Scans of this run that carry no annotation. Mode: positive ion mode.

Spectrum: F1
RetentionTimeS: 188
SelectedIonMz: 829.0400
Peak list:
166.9628 : 6
184.9733 : 16
208.9725 : 15
210.9526 : 6
215.0161 : 28
225.0052 : 11
226.9836 : 25
234.9887 : 11
252.9616 : 9
252.9997 : 12
254.9781 : 18
270.9731 : 100
278.9783 : 15
288.9836 : 96
289.9873 : 6
296.9896 : 12
322.9677 : 6
340.9789 : 30
358.9874 : 10
408.9682 : 7
426.9803 : 6
444.9898 : 19

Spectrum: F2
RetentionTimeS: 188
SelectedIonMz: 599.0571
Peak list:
145.0345 : 33
163.0449 : 15
171.0499 : 15
185.0657 : 59
187.0451 : 16
189.0244 : 35
195.0500 : 71
196.0519 : 17
201.0605 : 16
207.0354 : 14
211.0446 : 23
213.0607 : 100
214.0623 : 23
215.0422 : 18
215.0553 : 19
229.0551 : 28
239.0400 : 49
240.0422 : 15
257.0505 : 47
258.0528 : 16
283.0298 : 20
301.0414 : 13

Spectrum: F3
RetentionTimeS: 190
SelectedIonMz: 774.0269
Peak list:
132.0032 : 5
215.0160 : 3
218.9566 : 4
236.9663 : 3
264.9615 : 4
273.9614 : 7
279.0038 : 7
291.9726 : 51
292.9752 : 4
301.9933 : 34
302.9955 : 4
304.9798 : 6
315.0802 : 10
321.9832 : 13
345.9830 : 100
346.9856 : 13
389.9728 : 55
390.9773 : 9

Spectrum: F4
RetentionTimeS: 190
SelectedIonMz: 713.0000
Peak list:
84.9601 : 8
134.9965 : 13
143.0013 : 17
161.0119 : 56
177.0068 : 4
179.0223 : 12
186.9911 : 19
205.0018 : 71
211.0280 : 4
215.0155 : 12
223.0123 : 65
229.0379 : 10
230.9794 : 4
231.0173 : 7
248.9914 : 100
267.0020 : 88
268.0055 : 4
317.0171 : 12
328.9480 : 15
337.0074 : 10
346.9590 : 32
404.9977 : 21

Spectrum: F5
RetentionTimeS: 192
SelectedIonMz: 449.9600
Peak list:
132.9872 : 6
142.9384 : 100
154.9690 : 10
215.0160 : 36
236.9978 : 44
238.0010 : 3
353.0262 : 3

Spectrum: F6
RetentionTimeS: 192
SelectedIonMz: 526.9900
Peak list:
132.9872 : 45
142.9385 : 69
147.0027 : 5
176.9769 : 4
215.0160 : 72
216.0196 : 6
236.9979 : 100
238.0014 : 7
317.0554 : 5
337.0613 : 4

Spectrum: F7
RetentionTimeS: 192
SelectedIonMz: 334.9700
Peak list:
72.0814 : 4
103.0132 : 8
117.1389 : 6
131.0080 : 3
132.9872 : 87
142.9385 : 100
147.0027 : 10
176.9765 : 5
190.9921 : 3
215.0159 : 91
216.0197 : 7
218.9872 : 3
236.9978 : 81
238.0012 : 6
317.0548 : 3

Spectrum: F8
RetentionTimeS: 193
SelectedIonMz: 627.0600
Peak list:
160.0602 : 4
315.0793 : 100
316.0823 : 11
337.0612 : 10

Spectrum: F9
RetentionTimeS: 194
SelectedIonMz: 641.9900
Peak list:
132.9872 : 8
142.9385 : 100
154.9690 : 47
198.9590 : 3
215.0159 : 57
216.0201 : 3
236.9978 : 74
238.0009 : 5
258.9797 : 19
353.0255 : 4

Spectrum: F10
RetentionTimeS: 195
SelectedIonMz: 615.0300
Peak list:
56.9655 : 8
84.9603 : 14
98.9758 : 8
116.9860 : 14
124.9906 : 6
134.9963 : 22
143.0014 : 32
158.9963 : 6
161.0119 : 100
162.9911 : 9
163.0283 : 6
177.0070 : 13
179.0224 : 17
186.9912 : 37
205.0018 : 99
211.0275 : 6
223.0122 : 84
228.0169 : 6
229.0385 : 8
230.9801 : 7
248.9913 : 73
267.0019 : 54

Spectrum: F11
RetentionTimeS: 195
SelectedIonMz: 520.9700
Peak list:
134.9964 : 4
143.0016 : 7
161.0120 : 18
177.0069 : 4
179.0229 : 4
186.9912 : 7
205.0019 : 23
215.0160 : 100
223.0123 : 22
230.9801 : 4
248.9915 : 36
267.0020 : 29
287.0545 : 6
299.0612 : 4
328.9485 : 6
331.0450 : 5
346.9588 : 8

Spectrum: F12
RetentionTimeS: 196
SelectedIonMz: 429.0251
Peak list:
62.9824 : 4
103.0134 : 11
131.0081 : 5
132.9872 : 100
133.9907 : 5
147.0028 : 11
156.9872 : 4
176.9770 : 4
190.9924 : 3
218.9873 : 4
236.9978 : 61
238.0014 : 6

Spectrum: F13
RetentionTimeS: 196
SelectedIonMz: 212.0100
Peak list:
129.0183 : 100
130.0217 : 12
139.0025 : 34
140.0059 : 5
147.0286 : 33
148.0318 : 5
157.0130 : 42
158.0166 : 7
175.0236 : 25
176.0265 : 5

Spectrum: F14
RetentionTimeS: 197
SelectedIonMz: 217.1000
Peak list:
102.0553 : 18
143.0814 : 6
169.0105 : 4
189.0869 : 15
215.0159 : 100

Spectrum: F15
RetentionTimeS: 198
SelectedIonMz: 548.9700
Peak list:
132.9872 : 17
164.9204 : 100
215.0160 : 7
236.9979 : 57
238.0014 : 4

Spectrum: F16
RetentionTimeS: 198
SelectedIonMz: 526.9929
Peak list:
103.0130 : 3
132.9873 : 46
142.9385 : 65
144.9341 : 3
147.0028 : 5
176.9770 : 4
203.0767 : 3
204.0244 : 8
215.0160 : 78
216.0194 : 6
236.9979 : 100
238.0014 : 8
279.0568 : 4
337.0614 : 41

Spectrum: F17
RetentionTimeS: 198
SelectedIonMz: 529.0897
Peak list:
103.0135 : 4
132.9873 : 48
133.9906 : 4
142.9385 : 70
144.9339 : 8
147.0028 : 5
176.9768 : 4
203.0766 : 8
204.0242 : 21
215.0161 : 75
216.0195 : 11
217.0554 : 4
221.0867 : 4
233.0507 : 5
236.9979 : 100
238.0014 : 15
239.0029 : 4
247.0664 : 6
279.0559 : 11
315.0797 : 9
337.0614 : 99
338.0645 : 13

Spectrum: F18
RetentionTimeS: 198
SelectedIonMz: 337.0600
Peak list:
103.0134 : 10
132.0033 : 11
132.9872 : 100
133.9904 : 8
138.0524 : 7
142.9385 : 97
144.0628 : 7
144.9339 : 15
147.0027 : 11
175.0453 : 5
203.0764 : 14
204.0241 : 32
215.0159 : 92
216.0195 : 19
217.0554 : 5
221.0865 : 7
233.0503 : 7
236.9978 : 80
238.0011 : 14
247.0662 : 5
279.0558 : 19
337.0611 : 55

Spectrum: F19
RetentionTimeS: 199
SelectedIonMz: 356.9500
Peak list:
73.0475 : 3
91.0579 : 26
132.9872 : 31
147.0028 : 4
164.9204 : 100
236.9978 : 38
285.0096 : 5

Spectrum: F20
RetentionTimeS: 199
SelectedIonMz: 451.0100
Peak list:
132.9872 : 10
142.9385 : 100
144.9338 : 5
154.9690 : 67
198.9589 : 3
215.0160 : 34
216.0193 : 3
236.9978 : 50
238.0012 : 4
258.9797 : 11
353.0264 : 11

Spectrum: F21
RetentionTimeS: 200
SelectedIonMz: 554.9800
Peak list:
122.0813 : 15
164.9205 : 4
182.0422 : 8
257.0742 : 4
315.0792 : 100
316.0825 : 13

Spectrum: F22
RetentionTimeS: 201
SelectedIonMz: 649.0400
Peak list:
142.9385 : 28
144.9339 : 3
164.9204 : 75
166.9153 : 8
215.0163 : 4
236.9980 : 5
262.8875 : 15
264.8831 : 5
315.0794 : 41
316.0835 : 3
337.0613 : 100
338.0645 : 12
359.0424 : 14
361.0185 : 5

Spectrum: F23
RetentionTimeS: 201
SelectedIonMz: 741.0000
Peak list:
132.9873 : 7
164.9204 : 100
236.9978 : 74
238.0013 : 4
315.0801 : 6
353.0264 : 52
354.0281 : 4
359.0428 : 10

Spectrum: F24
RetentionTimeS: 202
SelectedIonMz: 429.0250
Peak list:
62.9824 : 3
103.0133 : 12
117.1389 : 3
131.0081 : 5
132.9872 : 100
133.9905 : 4
147.0027 : 13
156.9870 : 3
176.9769 : 5
190.9922 : 3
215.0160 : 6
218.9871 : 4
225.0540 : 4
236.9978 : 66
238.0009 : 5
243.0648 : 5
287.0545 : 8
305.0650 : 4

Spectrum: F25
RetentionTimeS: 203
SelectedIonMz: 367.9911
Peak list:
120.9567 : 14
137.9831 : 32
158.9588 : 11
161.0119 : 6
181.9508 : 14
182.9951 : 6
196.9376 : 7
196.9980 : 23
198.9534 : 20
207.9899 : 8
212.9685 : 10
222.9535 : 13
223.0130 : 7
238.0001 : 12
239.0089 : 44
264.9879 : 100
265.0481 : 16
265.9897 : 12
279.0039 : 6
282.9988 : 18
309.0396 : 11
324.0020 : 7

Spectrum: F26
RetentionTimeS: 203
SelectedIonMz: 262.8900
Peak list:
129.0182 : 3
130.0499 : 29
142.9384 : 48
164.9203 : 100
166.0258 : 4
175.0313 : 11
191.0128 : 11
198.9812 : 3
216.9921 : 64
217.9953 : 5
261.1303 : 12

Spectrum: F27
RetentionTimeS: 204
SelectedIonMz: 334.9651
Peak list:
62.9826 : 4
103.0134 : 13
117.1385 : 3
131.0077 : 5
132.0032 : 4
132.9872 : 100
133.9902 : 3
142.9384 : 98
147.0028 : 11
156.9876 : 4
174.9973 : 3
176.9768 : 5
190.9921 : 3
203.0764 : 3
204.0241 : 6
215.0159 : 68
216.0195 : 5
218.9865 : 4
236.9978 : 54
238.0012 : 3
279.0557 : 3
317.0555 : 4

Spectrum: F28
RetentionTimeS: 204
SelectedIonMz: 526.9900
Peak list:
132.9872 : 41
142.9385 : 67
147.0028 : 5
176.9766 : 4
204.0247 : 3
214.0328 : 4
215.0159 : 74
216.0200 : 6
236.9978 : 100
238.0016 : 6
315.0782 : 4
317.0552 : 8
337.0611 : 24

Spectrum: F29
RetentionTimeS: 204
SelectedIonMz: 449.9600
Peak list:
132.9872 : 7
142.9385 : 100
154.9690 : 48
215.0160 : 39
236.9978 : 48
238.0015 : 3
258.9798 : 8
317.0554 : 5
353.0262 : 19

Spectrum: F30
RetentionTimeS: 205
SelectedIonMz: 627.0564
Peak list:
160.0603 : 4
315.0793 : 100
316.0827 : 13
337.0613 : 12

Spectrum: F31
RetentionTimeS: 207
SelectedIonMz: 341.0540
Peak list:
73.0475 : 17
91.0579 : 100
268.9775 : 12
285.0092 : 45
286.0095 : 12
303.0198 : 7

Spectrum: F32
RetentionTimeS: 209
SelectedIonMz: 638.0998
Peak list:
132.0656 : 26
160.0603 : 100
161.0639 : 7
247.0918 : 3
293.0974 : 16

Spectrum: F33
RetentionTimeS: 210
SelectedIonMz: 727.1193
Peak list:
160.0603 : 5
182.0419 : 4
204.0241 : 3
315.0793 : 100
316.0830 : 12
337.0613 : 69
338.0654 : 8

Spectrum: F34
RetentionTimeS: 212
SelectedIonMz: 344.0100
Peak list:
70.0658 : 15
72.9378 : 6
73.0475 : 10
90.9483 : 5
91.0579 : 17
99.0920 : 4
112.0998 : 100
114.9354 : 10
116.9512 : 6
130.9663 : 5
157.0060 : 6
172.0291 : 9
174.0084 : 6
186.0449 : 11
212.0241 : 9
217.0268 : 12
229.9982 : 12
243.0054 : 11
258.0301 : 7
261.0168 : 9
287.0090 : 5
302.0190 : 16

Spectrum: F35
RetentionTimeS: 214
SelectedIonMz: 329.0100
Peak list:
91.0579 : 11
98.9846 : 100
116.9949 : 4
161.0120 : 5
174.9922 : 5
215.0162 : 12

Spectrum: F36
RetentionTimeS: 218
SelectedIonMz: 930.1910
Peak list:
132.0655 : 18
160.0603 : 100
161.0638 : 7
247.0922 : 4
293.0974 : 38
294.1008 : 4

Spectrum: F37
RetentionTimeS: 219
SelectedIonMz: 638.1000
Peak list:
132.0656 : 29
160.0603 : 100
161.0639 : 8
247.0923 : 3
293.0975 : 10

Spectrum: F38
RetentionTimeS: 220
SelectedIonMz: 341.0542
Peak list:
73.0475 : 14
91.0579 : 100
114.0736 : 3
268.9778 : 12
285.0092 : 41
286.0095 : 11
287.0084 : 3
303.0197 : 9

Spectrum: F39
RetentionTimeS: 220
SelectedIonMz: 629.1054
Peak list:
132.0655 : 30
160.0603 : 100
161.0640 : 6
293.0977 : 11
315.0790 : 7
337.0614 : 8

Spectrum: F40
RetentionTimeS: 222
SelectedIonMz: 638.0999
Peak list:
132.0655 : 26
160.0603 : 100
161.0637 : 7
293.0975 : 14

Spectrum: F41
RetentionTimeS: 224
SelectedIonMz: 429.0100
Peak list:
56.9656 : 5
100.0760 : 5
136.0618 : 31
199.0755 : 10
201.0542 : 5
217.0856 : 6
225.0545 : 40
243.0650 : 60
244.0678 : 4
245.0444 : 6
261.0746 : 13
269.0440 : 27
287.0546 : 100
288.0578 : 10
305.0652 : 43
306.0688 : 4
315.0782 : 5
331.0447 : 33

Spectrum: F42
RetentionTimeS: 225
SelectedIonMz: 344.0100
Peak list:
70.0658 : 13
72.9377 : 6
73.0475 : 11
91.0578 : 17
99.0920 : 5
112.0998 : 100
114.9355 : 9
116.9508 : 6
172.0289 : 9
174.0080 : 8
186.0450 : 9
212.0244 : 9
217.0269 : 11
229.9983 : 9
230.0347 : 7
243.0063 : 12
258.0302 : 9
261.0165 : 7
285.0094 : 5
286.0094 : 5
287.0059 : 7
302.0188 : 15

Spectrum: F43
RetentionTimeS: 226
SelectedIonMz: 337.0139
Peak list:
70.0658 : 9
116.9664 : 39
127.9823 : 9
139.9820 : 13
141.9978 : 60
153.9977 : 16
156.0132 : 22
172.0080 : 13
183.0242 : 12
185.0399 : 9
195.0241 : 39
197.0762 : 57
198.0777 : 8
199.0555 : 10
214.0916 : 9
215.0868 : 100
216.0886 : 13
249.0352 : 9
267.0452 : 67
268.0463 : 11
285.0564 : 10
311.0351 : 10

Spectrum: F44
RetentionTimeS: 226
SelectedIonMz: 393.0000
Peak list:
57.0707 : 9
71.0863 : 15
149.0233 : 100
150.0265 : 14
160.0604 : 9
167.0337 : 5
263.0479 : 11
271.0161 : 4
289.0271 : 16
290.0288 : 3
315.0060 : 13
333.0168 : 7
358.9967 : 4

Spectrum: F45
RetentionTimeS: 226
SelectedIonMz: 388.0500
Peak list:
91.0579 : 5
98.9846 : 17
116.9662 : 10
141.9978 : 14
167.0546 : 5
183.0240 : 6
195.0243 : 14
197.0759 : 10
199.0554 : 15
215.0867 : 17
249.0341 : 15
266.0481 : 8
267.0450 : 93
268.0468 : 16
285.0550 : 16
293.0242 : 25
310.0390 : 9
311.0348 : 100
312.0368 : 22
337.0139 : 17
355.0245 : 35
356.0270 : 8

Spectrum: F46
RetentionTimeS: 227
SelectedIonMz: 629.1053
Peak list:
132.0655 : 29
160.0603 : 100
161.0638 : 8
247.0919 : 3
293.0974 : 10

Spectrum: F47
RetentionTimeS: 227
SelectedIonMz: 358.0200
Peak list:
73.0475 : 15
91.0579 : 100
92.0567 : 4
93.0546 : 3
114.0736 : 4
132.0656 : 11
160.0603 : 17
168.0094 : 4
182.0253 : 3
182.0616 : 4
185.0124 : 3
226.0520 : 3
270.0414 : 9
285.0089 : 9
286.0094 : 3
312.0142 : 4
324.9850 : 3
342.9964 : 11
343.9975 : 4

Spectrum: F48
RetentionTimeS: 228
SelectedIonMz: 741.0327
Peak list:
116.9663 : 3
141.9973 : 3
160.0603 : 4
195.0233 : 4
199.0559 : 4
215.0864 : 7
249.0348 : 8
266.0501 : 3
267.0452 : 56
268.0465 : 7
285.0548 : 8
293.0246 : 31
294.0252 : 7
310.0399 : 8
311.0350 : 100
312.0381 : 19
337.0140 : 30
338.0155 : 8
353.0268 : 14
355.0244 : 57
356.0258 : 11

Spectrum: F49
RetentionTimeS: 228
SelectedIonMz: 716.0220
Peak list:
70.0658 : 9
90.9480 : 5
99.0919 : 4
112.0998 : 65
114.9352 : 6
116.9510 : 4
125.9612 : 4
132.9458 : 17
148.9770 : 4
157.0060 : 4
160.0604 : 6
172.0294 : 4
174.0086 : 24
229.9981 : 15
243.0054 : 13
258.0287 : 5
261.0167 : 4
302.0194 : 100
303.0216 : 15
311.0348 : 12
346.0084 : 11
355.0241 : 5

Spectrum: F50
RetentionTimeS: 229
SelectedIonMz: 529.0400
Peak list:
116.9661 : 12
128.0344 : 24
129.0182 : 13
141.9980 : 16
146.0449 : 22
147.0282 : 10
156.0292 : 27
174.0396 : 61
192.0499 : 13
195.0249 : 18
197.0759 : 14
199.0554 : 15
215.0868 : 32
249.0349 : 13
266.0490 : 11
267.0451 : 100
268.0465 : 14
285.0562 : 19
293.0239 : 15
311.0350 : 60
312.0364 : 15
315.0806 : 17

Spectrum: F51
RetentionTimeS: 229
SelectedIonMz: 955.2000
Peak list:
132.0656 : 20
160.0603 : 100
161.0646 : 5
247.0922 : 4
293.0974 : 34
294.1006 : 4
315.0802 : 5

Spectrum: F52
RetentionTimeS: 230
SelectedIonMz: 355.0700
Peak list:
73.0475 : 14
91.0579 : 100
114.0733 : 4
141.9978 : 3
143.0814 : 4
160.0602 : 4
195.0242 : 3
215.0868 : 5
247.0920 : 8
249.0353 : 3
251.0076 : 5
267.0452 : 20
268.0471 : 4
268.9785 : 3
285.0094 : 34
286.0097 : 6
294.9906 : 6
299.0611 : 4
303.0211 : 5
309.0048 : 6
311.0351 : 12
342.9979 : 8

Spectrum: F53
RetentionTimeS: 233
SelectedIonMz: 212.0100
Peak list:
129.0183 : 100
130.0216 : 11
139.0025 : 28
140.0057 : 4
143.0104 : 4
147.0287 : 34
148.0317 : 4
157.0130 : 42
158.0165 : 7
175.0237 : 24
176.0268 : 4

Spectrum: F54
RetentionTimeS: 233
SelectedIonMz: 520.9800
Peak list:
84.9602 : 14
91.0579 : 20
98.9757 : 9
116.9861 : 10
134.9968 : 24
143.0013 : 31
161.0119 : 98
162.9913 : 9
167.0557 : 19
177.0064 : 14
179.0232 : 17
186.9914 : 24
205.0017 : 90
215.0159 : 72
223.0122 : 100
224.0154 : 9
230.9817 : 10
248.9913 : 99
267.0018 : 85
299.0612 : 20
328.9473 : 8
346.9572 : 14

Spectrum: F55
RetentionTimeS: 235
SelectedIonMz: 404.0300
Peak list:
129.0184 : 21
134.0048 : 5
143.0106 : 6
144.0072 : 16
147.0288 : 9
153.0126 : 14
156.9970 : 10
157.0130 : 11
161.0122 : 5
166.0023 : 12
167.0099 : 9
176.0152 : 11
179.9995 : 50
181.9967 : 7
189.0049 : 100
191.0022 : 23
198.0101 : 6
205.0018 : 6
212.0075 : 23
223.0119 : 5
248.9915 : 9
267.0022 : 6

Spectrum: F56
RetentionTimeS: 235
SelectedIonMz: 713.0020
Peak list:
84.9601 : 6
134.9964 : 11
143.0015 : 11
161.0119 : 43
177.0072 : 9
179.0225 : 8
186.9912 : 21
203.0224 : 5
205.0018 : 68
211.0278 : 7
223.0125 : 57
229.0377 : 8
230.9806 : 6
248.9915 : 100
267.0021 : 82
268.0043 : 6
273.0270 : 6
317.0168 : 7
328.9485 : 20
337.0063 : 6
346.9586 : 27
404.9968 : 12

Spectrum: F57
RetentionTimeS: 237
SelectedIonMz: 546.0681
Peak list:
116.9661 : 7
129.0184 : 31
141.9982 : 10
147.0286 : 56
157.0130 : 23
175.0238 : 24
193.0342 : 17
195.0242 : 12
199.0560 : 14
215.0863 : 17
249.0349 : 11
251.0075 : 10
266.0500 : 7
267.0450 : 98
268.0464 : 15
285.0559 : 22
293.0242 : 31
310.0378 : 8
311.0349 : 100
312.0372 : 18
337.0155 : 15
355.0244 : 34

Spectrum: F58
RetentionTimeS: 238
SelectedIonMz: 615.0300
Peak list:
84.9602 : 16
98.9755 : 8
116.9861 : 13
124.9917 : 4
133.0172 : 4
134.9964 : 26
143.0014 : 30
153.0072 : 7
161.0119 : 100
162.9911 : 9
177.0076 : 13
179.0222 : 16
186.9911 : 33
205.0019 : 91
206.0051 : 3
211.0277 : 5
223.0121 : 80
229.0379 : 8
241.0226 : 8
248.9914 : 66
249.9959 : 4
267.0017 : 51

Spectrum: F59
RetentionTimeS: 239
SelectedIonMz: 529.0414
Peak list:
116.9663 : 10
129.0182 : 6
141.9978 : 19
153.9977 : 6
156.0135 : 7
183.0245 : 6
195.0242 : 18
197.0401 : 6
197.0763 : 16
199.0562 : 9
215.0868 : 29
249.0347 : 13
266.0490 : 6
267.0451 : 100
268.0464 : 19
269.0423 : 9
285.0559 : 15
293.0240 : 14
311.0349 : 54
312.0359 : 12
313.0315 : 7
355.0252 : 7

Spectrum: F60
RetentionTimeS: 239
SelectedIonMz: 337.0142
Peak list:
70.0658 : 10
116.9665 : 37
127.9823 : 9
139.9821 : 11
141.9979 : 61
144.0130 : 8
153.9975 : 14
156.0128 : 19
172.0079 : 18
183.0242 : 11
185.0398 : 5
195.0241 : 39
197.0761 : 49
199.0553 : 9
214.0905 : 11
215.0867 : 100
216.0877 : 14
249.0343 : 9
267.0451 : 65
268.0464 : 12
285.0547 : 9
311.0331 : 5

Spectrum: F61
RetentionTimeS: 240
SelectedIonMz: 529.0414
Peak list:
116.9663 : 10
129.0182 : 6
141.9977 : 16
153.9977 : 7
156.0130 : 5
172.0082 : 5
183.0240 : 6
195.0242 : 18
197.0403 : 6
197.0762 : 16
199.0556 : 11
215.0866 : 27
249.0343 : 16
266.0489 : 7
267.0451 : 100
268.0468 : 17
285.0554 : 13
293.0238 : 14
310.0388 : 5
311.0348 : 58
312.0362 : 10
355.0246 : 8

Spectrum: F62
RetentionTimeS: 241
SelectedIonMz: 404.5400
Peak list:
129.0182 : 18
134.0047 : 5
143.0100 : 6
144.0072 : 14
147.0286 : 8
153.0126 : 11
156.9968 : 10
157.0129 : 9
161.0118 : 5
166.0022 : 12
167.0100 : 8
176.0152 : 12
179.9994 : 45
181.9966 : 6
189.0048 : 100
191.0020 : 21
198.0101 : 5
205.0015 : 5
212.0074 : 21
214.0320 : 6
248.9913 : 7
267.0018 : 6

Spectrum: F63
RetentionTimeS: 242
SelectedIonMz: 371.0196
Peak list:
73.0476 : 6
116.9665 : 14
127.9823 : 6
139.9820 : 6
141.9977 : 27
153.9977 : 10
156.0132 : 8
183.0243 : 11
195.0244 : 18
197.0405 : 6
197.0761 : 37
198.0768 : 6
199.0555 : 13
215.0869 : 24
249.0345 : 28
266.0494 : 9
267.0451 : 100
268.0471 : 17
285.0552 : 8
293.0246 : 15
311.0348 : 38
312.0360 : 9

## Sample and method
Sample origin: Theonella swinhoei
MS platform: Q Exactive
Preparation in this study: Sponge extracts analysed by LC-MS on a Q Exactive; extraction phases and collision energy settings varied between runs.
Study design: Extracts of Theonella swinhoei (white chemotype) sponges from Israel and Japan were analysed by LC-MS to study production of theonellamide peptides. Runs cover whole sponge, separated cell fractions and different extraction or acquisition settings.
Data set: Theonella swinhoei (white chemotype)
